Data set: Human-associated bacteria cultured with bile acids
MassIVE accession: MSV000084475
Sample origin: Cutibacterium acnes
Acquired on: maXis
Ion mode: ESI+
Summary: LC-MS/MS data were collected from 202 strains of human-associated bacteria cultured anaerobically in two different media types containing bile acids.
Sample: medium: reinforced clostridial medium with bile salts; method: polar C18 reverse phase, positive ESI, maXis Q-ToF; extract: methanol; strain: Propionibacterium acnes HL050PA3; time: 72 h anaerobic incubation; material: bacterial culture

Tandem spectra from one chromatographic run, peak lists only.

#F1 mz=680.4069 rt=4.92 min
659.9154=0.03 651.8801=0.04 633.3741=0.03 632.9106=0.05 632.4205=0.05 623.4109=0.04 596.3795=0.04 483.2737=0.03
466.2636=0.04 465.2505=0.13 447.2380=0.10 437.2746=0.07 431.2732=0.05 428.2689=0.04 410.2578=0.06 374.2795=0.08
373.2730=0.48 356.2655=0.34 355.2627=1.00 337.2562=0.03 215.1751=0.04 102.0597=0.03

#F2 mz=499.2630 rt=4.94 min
483.2633=0.02 471.2736=0.11 455.2674=0.05 454.3780=0.03 454.2651=0.25 453.2587=1.00 453.1119=0.03 448.2508=0.04
447.2612=0.04 445.2301=0.05 442.1939=0.03 438.2448=0.03 435.2499=0.07 431.9017=0.03 429.7339=0.02 426.1873=0.02
409.1750=0.02 355.2578=0.03 325.1554=0.03 324.1996=0.02 259.1685=0.03 146.1001=0.02

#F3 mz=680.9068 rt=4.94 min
652.4225=0.09 651.8798=0.12 651.3898=0.10 632.9108=0.15 632.4103=0.10 623.4066=0.09 607.3428=0.07 606.3290=0.07
605.4152=0.10 483.2614=0.12 466.2480=0.09 465.2567=0.20 453.2665=0.07 447.2428=0.16 431.2736=0.11 428.7599=0.08
428.2784=0.10 410.2784=0.07 374.2758=0.29 373.2751=0.65 356.2689=0.33 355.2624=1.00

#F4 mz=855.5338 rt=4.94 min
855.5287=1.00 794.2964=0.06 652.4052=0.05 624.3609=0.08 484.2689=0.12 483.3123=0.05 483.2637=0.11 467.2495=0.06
466.2506=0.10 465.2521=0.61 453.2552=0.07 449.2466=0.06 448.2518=0.15 447.2394=0.36 433.2825=0.05 431.2774=0.08
355.2579=0.08 326.1696=0.05 227.1168=0.06 210.0452=0.04 120.0808=0.05 110.0774=0.05

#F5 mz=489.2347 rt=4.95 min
466.2542=0.09 465.2538=1.00 456.7534=0.10 454.2656=0.11 453.2590=0.16 450.3004=0.10 448.2492=0.20 447.2430=0.75
433.2852=0.09 433.2441=0.17 432.2802=0.15 431.2777=0.41 429.2284=0.37 420.7166=0.09 412.2251=0.12 411.2181=0.33
355.2672=0.22 339.1247=0.09 337.2530=0.12 241.1927=0.09 227.1452=0.12 80.9476=0.28

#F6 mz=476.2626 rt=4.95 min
466.2529=0.20 465.2532=0.46 457.2586=0.06 454.2629=0.08 448.2430=0.13 447.2426=0.42 432.2800=0.24 431.2765=0.05
430.2209=0.05 429.2389=0.08 421.0467=0.04 407.7070=0.04 377.2425=0.05 373.2710=0.08 372.2254=0.04 357.2649=0.06
356.2670=0.19 355.2632=1.00 342.6503=0.04 283.1586=0.04 245.1500=0.05 227.1429=0.04

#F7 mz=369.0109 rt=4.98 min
355.2611=1.00 337.2573=0.07 295.2538=0.04 273.1835=0.05 259.1643=0.05 254.1987=0.11 247.1680=0.06 245.1511=0.14
241.1963=0.06 239.1782=0.05 227.1466=0.06 213.1615=0.14 209.1321=0.05 197.1280=0.04 185.1279=0.06 159.1136=0.10
147.1150=0.05 145.1019=0.07 133.1023=0.04 119.0846=0.04 107.0841=0.05 101.0589=0.05

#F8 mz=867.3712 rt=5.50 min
854.7261=0.03 825.9380=0.03 728.2862=0.03 692.7885=0.04 674.6919=0.03 544.7708=0.05 498.5211=0.04 483.0556=0.03
476.8351=0.03 456.1635=0.04 455.7387=0.04 455.1698=0.12 454.1684=0.36 453.2355=0.03 453.1680=1.00 451.9766=0.03
243.1334=0.03 240.1346=0.04 229.1465=0.06 155.0803=0.04 134.9996=0.03 80.9422=0.03

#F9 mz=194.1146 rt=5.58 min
175.0420=0.08 169.1351=0.07 165.0230=0.09 162.9052=0.12 160.9175=0.09 147.0775=0.08 146.9754=0.07 141.1345=0.06
136.0459=0.14 135.0437=1.00 124.1139=0.06 121.0282=0.08 119.9705=0.08 119.9576=0.10 108.0512=0.12 107.0472=0.63
98.0588=0.10 95.0465=0.09 81.0723=0.08

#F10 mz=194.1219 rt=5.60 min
136.0413=0.07 135.0424=1.00 107.0464=0.33 105.0678=0.06 84.9622=0.06 77.0367=0.05

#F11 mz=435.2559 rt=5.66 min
433.2141=0.37 433.1786=0.54 417.2433=0.63 391.2649=0.76 377.2330=0.68 369.8750=0.97 332.2624=0.46 296.8950=0.73
286.8454=0.64 282.8474=0.54 278.8990=0.61 254.8967=0.93 247.1278=0.61 246.9199=0.63 245.0093=1.00 244.8760=0.92
224.9028=0.75 196.9413=0.61 192.9429=0.63 162.9368=0.51 90.9721=0.59

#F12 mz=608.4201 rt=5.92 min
608.4181=0.02 468.2710=0.03 467.2674=0.14 450.2645=0.05 449.2566=0.22 432.2495=0.03 431.2492=0.13 413.2404=0.02
412.2719=0.06 403.7696=0.02 403.2642=0.03 394.2611=0.03 359.2862=0.03 358.2832=0.25 357.2788=1.00 339.2721=0.04
275.1991=0.03 243.2116=0.02 221.1539=0.02 215.1795=0.02 195.1394=0.03 161.1290=0.02

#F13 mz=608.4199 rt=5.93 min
608.4211=0.03 468.2704=0.05 467.2658=0.15 450.2637=0.04 449.2570=0.28 432.2499=0.06 431.2480=0.14 412.7775=0.03
412.2709=0.02 403.2690=0.04 394.2609=0.03 359.2843=0.04 358.2816=0.27 357.2781=1.00 339.2665=0.05 321.2577=0.02
275.1975=0.03 261.1856=0.04 247.1696=0.03 243.2140=0.02 215.1775=0.05 195.1363=0.03

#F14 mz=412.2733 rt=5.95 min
395.2254=0.07 358.2818=0.20 357.2795=1.00 339.2689=0.03 275.1996=0.09 261.1845=0.04 249.1821=0.04 247.1704=0.11
243.2129=0.07 229.1947=0.04 217.1908=0.04 215.1765=0.13 209.1502=0.05 181.1190=0.04 163.1464=0.06 161.1324=0.08
149.1309=0.03 147.1165=0.05 135.1159=0.04 121.0991=0.05 93.0697=0.03 79.0555=0.03

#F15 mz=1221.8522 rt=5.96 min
832.5695=0.03 831.5615=0.13 830.5602=0.45 829.5574=1.00 828.5417=0.03 827.5376=0.05 826.5461=0.06 825.5482=0.22
824.5449=0.24 823.5430=0.09 758.5583=0.01 757.5178=0.02 635.3829=0.01 455.2730=0.02 450.2636=0.01 439.2699=0.02
438.2685=0.18 437.2641=0.69 432.2628=0.01 431.2479=0.01 415.2787=0.01

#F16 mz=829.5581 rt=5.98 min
827.5321=0.02 825.5552=0.02 617.3854=0.02 456.2775=0.02 455.2780=0.05 449.2484=0.02 439.2648=0.04 439.2183=0.02
438.2653=0.36 438.1967=0.10 437.2624=1.00 437.1917=0.42 433.2791=0.03 432.2524=0.02 419.2549=0.03 417.2863=0.03
415.2827=0.10 357.2837=0.02 339.2642=0.03 325.1840=0.02 263.2093=0.03 202.0991=0.02

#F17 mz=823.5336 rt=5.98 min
823.5428=1.00 819.5994=0.04 629.3745=0.06 628.8903=0.07 628.3929=0.17 627.8961=0.07 627.3867=0.28 595.3839=0.03
592.8514=0.04 467.2704=0.13 453.1328=0.03 450.2762=0.07 449.2487=0.08 437.2650=0.30 437.2010=0.12 433.2586=0.05
432.2516=0.06 431.2529=0.08 415.2868=0.08 357.2766=0.05 287.2029=0.03 282.1497=0.03

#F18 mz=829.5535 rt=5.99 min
829.5501=0.11 825.5598=0.03 775.5180=0.03 758.5129=0.09 757.5148=0.05 654.3397=0.04 474.2574=0.03 455.2670=0.03
453.2570=0.03 451.2567=0.03 439.2784=0.03 438.3599=0.03 438.2664=0.23 438.2072=0.04 437.2645=1.00 437.1926=0.27
431.2576=0.02 415.2799=0.09 357.2769=0.04 346.6877=0.04 308.9869=0.03 158.9689=0.03

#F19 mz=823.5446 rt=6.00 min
823.5453=1.00 757.5368=0.13 695.0854=0.08 643.1907=0.10 628.4027=0.14 627.9021=0.15 627.3949=0.09 611.8919=0.09
600.8790=0.14 573.2458=0.11 472.2673=0.08 467.2711=0.33 467.2227=0.08 451.2717=0.11 449.2532=0.68 437.2635=0.46
437.1938=0.14 432.2692=0.12 432.2423=0.09 431.2481=0.28 415.2847=0.32 158.9714=0.08

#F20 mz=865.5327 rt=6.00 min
862.5198=0.06 844.5140=0.04 843.5118=0.04 842.5354=0.06 642.6957=0.05 617.1228=0.04 505.2452=0.07 489.3158=0.04
475.2387=0.37 474.2522=0.14 474.1336=0.04 473.2426=1.00 471.2219=0.04 468.2680=0.06 463.7460=0.05 461.2401=0.04
437.2646=0.06 394.3373=0.04 289.9346=0.05 275.2180=0.05 149.0766=0.05 80.9477=0.22

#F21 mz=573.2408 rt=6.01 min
505.2573=0.09 497.2111=0.08 471.1901=0.06 468.2626=0.08 459.7389=0.07 449.2295=0.06 437.2615=1.00 432.2554=0.08
419.1380=0.06 415.2788=0.11 415.2307=0.06 410.1868=0.07 406.0917=0.06 378.9122=0.09 331.1857=0.08 304.9199=0.07
300.8749=0.07 299.1288=0.07 185.0922=0.10 183.0588=0.06 178.0503=0.06 90.9804=0.09

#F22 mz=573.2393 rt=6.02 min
573.2418=0.10 569.2281=0.09 553.2097=0.12 506.2631=0.11 505.2473=0.11 474.1506=0.12 468.2700=0.14 465.1642=0.11
449.2578=0.19 439.2668=0.11 438.2685=0.17 437.2695=1.00 437.1949=0.09 417.2397=0.15 413.2538=0.12 317.2424=0.12
302.1349=0.15 301.1484=0.12 195.0849=0.10 192.9404=0.10 141.0667=0.10 136.0768=0.08

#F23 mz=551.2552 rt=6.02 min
505.2477=0.11 490.2104=0.05 489.2030=0.05 471.2049=0.07 451.2664=0.06 449.2581=0.06 438.2632=0.32 437.3170=0.05
437.2648=1.00 437.0956=0.07 415.3110=0.09 411.9931=0.06 365.1679=0.05 304.8483=0.05 226.9554=0.05 201.9523=0.05
200.9565=0.06 193.1161=0.06 158.9637=0.06 157.0831=0.06 155.0829=0.11 123.1188=0.05

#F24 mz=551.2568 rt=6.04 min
537.2426=0.05 508.2500=0.04 505.2448=0.04 494.0042=0.05 482.8373=0.04 473.3738=0.05 444.1959=0.05 440.0193=0.05
438.2633=0.20 437.2620=1.00 436.8658=0.04 417.2899=0.04 395.0857=0.07 371.9715=0.06 237.0685=0.04 222.8773=0.04
222.1551=0.05 220.9319=0.04 216.0393=0.06 162.9081=0.05 155.0781=0.12 128.9462=0.04

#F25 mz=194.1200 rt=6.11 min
194.1240=0.09 137.0473=0.09 136.0516=0.07 135.0418=1.00 133.0661=0.07 108.0535=0.11 107.0498=0.66 91.0571=0.07
82.0662=0.05

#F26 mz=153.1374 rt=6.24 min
153.1381=1.00 136.0407=0.10 111.0726=0.08 96.0801=0.18 82.0649=0.09

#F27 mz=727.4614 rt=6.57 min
727.4566=1.00 642.2178=0.10 586.9672=0.11 569.0851=0.09 551.1875=0.10 534.2940=0.09 472.8115=0.09 461.1891=0.12
456.8501=0.12 424.7648=0.08 389.7969=0.09 362.9166=0.10 360.3278=0.08 320.8546=0.07 307.1479=0.08 294.9351=0.08
258.0859=0.10 252.8762=0.09 226.9446=0.08 182.8940=0.14 120.9850=0.09 119.0864=0.09

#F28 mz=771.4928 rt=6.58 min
771.4845=1.00 726.1581=0.10 638.8922=0.09 632.2219=0.09 550.1881=0.10 500.8513=0.08 437.1939=0.14 430.8529=0.14
386.7971=0.08 364.8790=0.12 363.8589=0.13 362.9229=0.13 360.8765=0.10 358.2752=0.28 357.2767=0.49 292.8628=0.08
245.2273=0.08 227.9557=0.13 226.9495=0.49 200.9493=0.33 158.9629=0.10 126.0551=0.08

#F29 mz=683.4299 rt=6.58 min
683.4338=1.00 680.4835=0.06 680.0233=0.05 651.4156=0.06 571.1658=0.06 430.1035=0.07 371.1540=0.07 371.1068=0.04
361.0238=0.08 355.2597=0.04 355.0642=0.09 347.1350=0.05 344.2247=0.07 342.7679=0.04 310.9211=0.07 273.0083=0.05
253.8707=0.08 253.1002=0.05 216.9346=0.04 140.0681=0.06 126.0996=0.05 116.0714=0.05

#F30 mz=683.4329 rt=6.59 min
683.4354=1.00 646.1270=0.04 643.3974=0.04 611.5907=0.04 598.6082=0.04 594.1672=0.03 593.1624=0.04 588.1482=0.05
530.8743=0.03 520.8521=0.04 479.2439=0.03 415.2152=0.04 372.1153=0.04 366.2149=0.04 363.8583=0.04 355.2621=0.05
345.2438=0.04 334.2301=0.05 252.8844=0.04 217.1462=0.04 90.9790=0.10 88.9497=0.05

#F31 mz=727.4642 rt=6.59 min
727.4626=1.00 658.8282=0.04 648.9649=0.06 628.4142=0.05 615.1780=0.04 567.7628=0.05 479.0933=0.05 391.9064=0.06
390.8638=0.05 389.3188=0.04 388.8405=0.05 375.1763=0.07 359.2234=0.04 355.1744=0.05 349.7733=0.04 349.1301=0.04
329.2442=0.04 324.1494=0.05 320.8605=0.11 216.9410=0.05 128.9543=0.10 90.9756=0.08

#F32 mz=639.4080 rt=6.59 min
639.4062=1.00 637.4368=0.09 637.1085=0.04 545.0295=0.04 538.1932=0.05 455.2725=0.06 437.2621=0.04 391.1871=0.05
368.8863=0.06 357.3771=0.05 342.3492=0.05 312.2768=0.05 311.2949=0.05 298.2463=0.08 297.2310=0.05 275.0845=0.06
218.1005=0.05 213.0626=0.05 208.9474=0.07 201.9566=0.06 200.9482=0.14 140.0763=0.04

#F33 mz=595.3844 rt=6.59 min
595.3781=1.00 593.4257=0.05 590.6137=0.05 442.2709=0.06 409.1175=0.04 321.8669=0.10 320.8615=0.05 300.2057=0.09
267.2657=0.04 252.8766=0.05 249.1276=0.06 226.9519=0.05 217.1914=0.05 200.9561=0.06 199.1670=0.04 190.9293=0.04
189.0829=0.04 185.8866=0.05 184.8890=0.05 170.0490=0.05 125.0652=0.05 116.0689=0.04

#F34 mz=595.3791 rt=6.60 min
595.3834=1.00 593.5733=0.03 592.4098=0.03 562.7596=0.04 549.1968=0.03 519.2129=0.03 509.2731=0.06 447.2741=0.03
372.9997=0.03 361.0627=0.03 346.7755=0.03 345.8926=0.03 321.8588=0.03 320.8589=0.08 262.0963=0.03 252.8745=0.14
251.1926=0.03 230.2533=0.03 228.1268=0.03 220.9568=0.03 217.0660=0.03 163.9102=0.03

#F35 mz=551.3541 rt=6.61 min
551.3535=1.00 548.3497=0.07 547.7891=0.04 547.3454=0.05 532.9913=0.05 466.2641=0.05 437.2623=0.09 437.1857=0.04
431.2719=0.05 427.3535=0.06 404.9117=0.05 385.7707=0.05 350.9200=0.06 346.2381=0.07 331.2196=0.05 322.1307=0.06
273.1655=0.05 216.9407=0.05 215.0403=0.06 140.0647=0.08 129.0493=0.05 117.0931=0.09

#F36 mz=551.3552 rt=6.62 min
551.3544=1.00 506.1515=0.03 495.2955=0.04 480.9763=0.04 440.4444=0.03 413.2161=0.05 395.2799=0.04 363.0340=0.04
346.2384=0.05 345.2361=0.03 328.8513=0.03 314.1547=0.04 287.0796=0.03 251.0461=0.03 215.0817=0.03 210.0538=0.04
184.8900=0.08 172.0647=0.03 149.0548=0.03 134.9731=0.04 128.0331=0.03 98.0351=0.04

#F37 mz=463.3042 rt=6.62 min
463.3027=1.00 461.2491=0.05 429.3034=0.06 403.3093=0.07 377.1923=0.07 315.1453=0.04 301.8613=0.07 273.0554=0.06
264.8702=0.08 247.0987=0.05 182.8977=0.07 179.0648=0.06 158.9690=0.08 129.0988=0.08 128.9525=0.08 127.0341=0.08

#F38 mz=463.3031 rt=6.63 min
463.3014=1.00 461.2756=0.09 460.1731=0.07 456.1351=0.08 394.3136=0.10 389.0822=0.13 384.3033=0.06 378.1832=0.09
302.8593=0.07 262.8687=0.06 261.0880=0.11 246.8611=0.09 233.0971=0.10 226.9546=0.08 215.0829=0.07 200.9482=0.13
184.8853=0.07 183.1078=0.08 158.9662=0.10 132.9909=0.08 121.0956=0.11 90.9767=0.08

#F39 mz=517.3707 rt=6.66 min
517.3763=1.00 515.3455=0.14 501.2884=0.08 499.2134=0.08 491.1961=0.14 451.0775=0.07 407.3875=0.09 381.1497=0.07
355.1739=0.13 323.0957=0.08 292.8681=0.08 291.2339=0.12 271.2016=0.06 264.9234=0.09 263.1616=0.07 242.8491=0.08
233.0387=0.06 196.9834=0.15 187.0827=0.08 177.0489=0.09 176.0605=0.10 174.9564=0.13

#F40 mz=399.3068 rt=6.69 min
399.3079=1.00 397.2858=0.09 329.2122=0.06 296.2975=0.08 258.0237=0.08 184.8978=0.09 162.9038=0.19 150.0960=0.11
128.9502=0.07 113.0918=0.09 111.1191=0.09 93.0439=0.06 90.0573=0.10

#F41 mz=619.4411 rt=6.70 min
619.4357=0.22 617.1854=0.09 558.3290=0.06 558.0202=0.29 542.0043=0.07 541.0069=0.14 540.0062=1.00 477.9901=0.26
475.9980=0.29 457.9850=0.05 455.9836=0.35 415.9709=0.18 393.9697=0.19 391.9726=0.07 354.9345=0.05 353.9547=0.09
351.9554=0.11 349.9630=0.05 333.9506=0.08 306.9497=0.06 292.9173=0.06 285.9492=0.08

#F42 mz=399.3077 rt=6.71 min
399.3103=1.00 358.1533=0.08 357.1487=0.04 341.2119=0.05 338.0034=0.05 293.1762=0.07 227.9717=0.06 191.0439=0.04
184.8856=0.05 167.0858=0.05 155.1064=0.07 128.9530=0.15 99.0425=0.04 95.0802=0.07

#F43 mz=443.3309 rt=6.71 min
443.3375=1.00 377.2538=0.14 312.2949=0.12 297.0848=0.11 295.2028=0.09 286.1067=0.07 262.8698=0.12 206.0873=0.09
195.1322=0.05 185.8954=0.11 184.8879=0.21 162.1022=0.10 128.9512=0.18 95.0864=0.10

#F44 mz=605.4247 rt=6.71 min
603.4397=0.17 603.3976=0.11 602.4253=0.10 488.1745=0.16 388.8578=0.10 377.2628=0.07 371.1568=0.15 360.8121=0.13
357.8890=0.22 305.1694=0.13 301.2001=0.14 297.0109=0.13 295.1532=0.15 283.2869=0.17 233.1112=0.15 226.0399=0.11
201.9548=0.16 200.9518=1.00 199.0384=0.17 187.0312=0.14 180.9187=0.11 158.0257=0.13

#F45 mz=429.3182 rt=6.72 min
429.3176=0.84 427.3083=0.03 426.4589=0.04 362.9262=0.07 353.2423=0.07 341.2245=0.05 337.8649=0.06 314.1326=0.05
311.2922=0.06 262.8729=0.05 247.0154=0.06 235.1211=0.04 226.9498=0.18 180.9783=0.05 175.1052=0.06 160.9209=0.05
158.9631=0.21 111.0415=0.05 97.0683=0.06 96.0849=0.06 90.9755=1.00 80.9468=0.07

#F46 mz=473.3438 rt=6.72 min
473.3422=1.00 470.4067=0.07 421.1624=0.04 416.3177=0.04 363.2369=0.04 361.9005=0.07 341.2948=0.05 290.0874=0.05
289.0805=0.06 256.8649=0.04 251.0423=0.06 200.9483=0.29 185.8857=0.13 173.0607=0.05 168.0480=0.04 135.0015=0.05
131.0544=0.05 90.9748=0.07

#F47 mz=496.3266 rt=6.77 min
496.3334=0.30 494.2347=0.07 477.2874=0.10 437.2563=0.04 362.9223=0.07 346.7800=0.05 313.0704=0.06 290.9340=0.07
227.9536=0.11 227.8751=0.07 226.9496=0.55 226.8757=0.06 225.8800=0.14 223.9190=0.07 210.1179=0.08 184.8867=0.14
162.9085=0.05 158.9635=1.00 143.1409=0.06 90.9754=0.30 83.0579=0.07

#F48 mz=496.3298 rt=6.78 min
496.3249=0.66 494.6934=0.11 493.2238=0.08 464.7586=0.14 453.2608=0.12 410.9849=0.10 404.7547=0.07 382.9351=0.10
362.9225=0.10 331.2183=0.11 311.1273=0.09 297.0345=0.10 271.1681=0.10 269.2462=0.11 244.8448=0.07 233.1170=0.07
226.9485=1.00 212.2321=0.09 184.8867=0.08 159.9691=0.09 158.9635=0.94 90.9708=0.12

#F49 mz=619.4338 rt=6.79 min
619.4388=0.21 616.1863=0.08 558.0089=0.31 541.0168=0.14 540.0063=1.00 477.9902=0.34 475.9961=0.37 455.9808=0.07
415.9693=0.20 393.9697=0.17 391.9748=0.07 373.9607=0.08 353.9529=0.14 351.9567=0.13 331.9549=0.16 309.9496=0.09
291.9340=0.09 290.9266=0.08 289.9379=0.07 288.9914=0.09 288.9341=0.07 248.9182=0.08

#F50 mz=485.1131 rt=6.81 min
485.1064=1.00 483.3776=0.12 480.9437=0.12 437.2606=0.30 421.2710=0.11 378.8089=0.11 348.2874=0.17 340.3285=0.14
311.3062=0.12 305.1538=0.15 302.9548=0.12 283.2645=0.17 226.9502=0.15 223.0591=0.12 216.9223=0.13 214.9695=0.12
185.8863=0.11 167.1145=0.14 128.9469=0.15 121.0617=0.13 95.0880=0.16 85.9214=0.23

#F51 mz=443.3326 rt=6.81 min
443.3359=1.00 441.2706=0.04 425.2639=0.03 375.2847=0.06 360.0257=0.07 309.1996=0.06 285.0039=0.07 281.0692=0.05
198.0875=0.04 192.9218=0.04 191.1057=0.04 167.0517=0.07 142.1235=0.05 128.9514=0.06 90.9775=0.13

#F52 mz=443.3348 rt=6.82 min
443.3359=1.00 432.9820=0.05 377.3143=0.05 360.0228=0.04 351.0206=0.05 279.1096=0.05 275.1931=0.05 268.1260=0.08
262.8655=0.04 184.8915=0.05 173.9845=0.05 116.9921=0.05 113.0972=0.08 82.9448=0.06

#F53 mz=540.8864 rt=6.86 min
432.3769=0.05 388.8432=0.04 371.1540=0.04 312.2970=0.06 311.2928=0.20 284.2949=0.09 283.2661=0.17 274.2716=0.05
268.9416=0.07 256.2643=0.38 256.2273=0.05 255.2275=0.05 226.9526=0.07 203.0612=0.05 200.9521=1.00 184.8857=0.04
169.0667=0.04 158.9599=0.10 132.9892=0.04 128.9517=0.06 90.9746=0.06 88.0736=0.05

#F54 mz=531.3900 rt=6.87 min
531.3846=1.00 529.3459=0.06 527.8087=0.07 495.2142=0.05 459.4079=0.08 437.2718=0.06 394.2543=0.06 379.2018=0.04
377.1457=0.04 326.9352=0.05 283.2629=0.13 261.0002=0.08 231.0873=0.07 203.0272=0.04 200.9526=0.14 194.9562=0.06
190.9155=0.06 158.9627=0.23 147.0605=0.06 125.0882=0.05 120.0023=0.06 90.9757=0.28

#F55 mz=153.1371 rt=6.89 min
153.1384=1.00 138.1146=0.02 125.1100=0.02 124.0987=0.02 124.0841=0.02 124.0394=0.05 123.0927=0.03 110.0634=0.03
99.0885=0.03 98.0983=0.04 97.0732=0.03 96.0801=0.16 82.0640=0.02 79.0529=0.03

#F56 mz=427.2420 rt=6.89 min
427.2441=0.19 425.2867=0.05 315.1183=0.05 307.1385=0.06 279.1509=0.07 263.9045=0.05 244.8461=0.06 242.9143=0.05
226.9474=0.14 189.0197=0.06 184.8885=0.13 167.1022=0.11 158.9624=0.60 144.0983=0.07 132.9823=0.07 125.1326=0.08
119.0836=0.07 111.1190=0.08 90.9758=1.00

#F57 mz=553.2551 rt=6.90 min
553.2565=1.00 551.6342=0.20 550.6345=0.35 548.0732=0.03 493.2330=0.02 436.9817=0.03 419.1844=0.14 385.1796=0.02
352.8005=0.02 339.3449=0.02 298.3518=0.03 295.2007=0.02 283.8254=0.02 282.2942=0.03 256.2697=0.03 226.9497=0.02
216.9215=0.03 191.0681=0.03 179.9595=0.03 158.9638=0.04 148.9373=0.02 128.9459=0.04

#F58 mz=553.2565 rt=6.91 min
553.2537=1.00 551.6317=0.16 551.3508=0.01 551.2407=0.02 551.1409=0.02 550.6337=0.17 550.4099=0.01 523.2400=0.02
421.1913=0.01 419.1924=0.06 371.1641=0.02 345.1090=0.02 331.1747=0.01 315.2973=0.02 313.2739=0.02 309.2793=0.02
295.8428=0.03 290.1691=0.01 266.1210=0.02 216.9242=0.04 133.0953=0.02 97.0992=0.02

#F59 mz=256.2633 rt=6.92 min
256.2613=1.00 254.1535=0.09 254.1013=0.09 238.1307=0.09 216.1388=0.13 202.1377=0.06 186.1108=0.06 176.1158=0.09
174.0903=0.08 165.0658=0.13 160.1235=0.10 158.1513=0.11 139.1092=0.10 134.0717=0.06 103.0948=0.14 102.0914=0.11
97.1016=0.11 88.0755=0.11

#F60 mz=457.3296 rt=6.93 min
457.3339=1.00 455.3359=0.07 454.5013=0.07 440.3175=0.06 418.2000=0.06 320.6817=0.09 303.1295=0.08 298.1927=0.10
267.1215=0.08 260.1613=0.06 256.2632=0.07 252.8889=0.08 232.9268=0.09 227.1980=0.10 211.0906=0.09 185.8852=0.06
184.8877=0.17 181.1016=0.08 123.0425=0.10 90.9769=0.14 83.0586=0.09 80.0552=0.08

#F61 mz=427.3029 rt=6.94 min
427.3021=0.87 425.2866=0.20 425.1941=0.08 387.4046=0.06 374.2968=0.06 359.1400=0.07 315.1166=0.14 313.0512=0.07
301.1347=0.08 251.1234=0.06 235.0896=0.10 226.9505=0.48 205.0810=0.07 188.0028=0.06 184.8867=0.11 171.0038=0.07
169.1200=0.06 158.9617=0.85 129.0374=0.06 108.9833=0.07 101.0689=0.09 90.9764=1.00

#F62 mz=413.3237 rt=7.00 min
413.3228=1.00 383.3141=0.09 372.1715=0.05 327.2333=0.12 297.1649=0.11 245.0394=0.12 243.0969=0.07 217.1010=0.09
211.0314=0.09 140.9724=0.07 119.0812=0.12 90.9786=0.10 83.0604=0.12 82.9468=0.08

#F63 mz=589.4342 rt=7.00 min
589.4266=1.00 587.5430=0.23 587.4507=0.07 586.4425=0.11 586.3730=0.06 522.7562=0.09 473.8266=0.07 388.8528=0.07
364.7809=0.06 264.9281=0.06 252.8776=0.17 250.1842=0.11 246.9966=0.08 216.9232=0.12 205.0791=0.08 200.9459=0.10
195.0654=0.07 184.8892=0.26 174.9617=0.07 155.0676=0.08 90.9740=0.13 83.0612=0.08

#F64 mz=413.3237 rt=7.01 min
413.3266=1.00 371.1601=0.14 357.1371=0.04 184.8836=0.03 158.9625=0.05 142.9616=0.05 83.0819=0.07 82.9448=0.05

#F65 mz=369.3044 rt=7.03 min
369.3023=1.00 367.3775=0.08 367.2835=0.08 367.2173=0.12 324.3207=0.07 299.0604=0.05 268.9957=0.10 268.2649=0.14
243.0135=0.08 239.1280=0.09 200.9585=0.07 185.8914=0.11 184.8920=0.81 128.9550=0.09
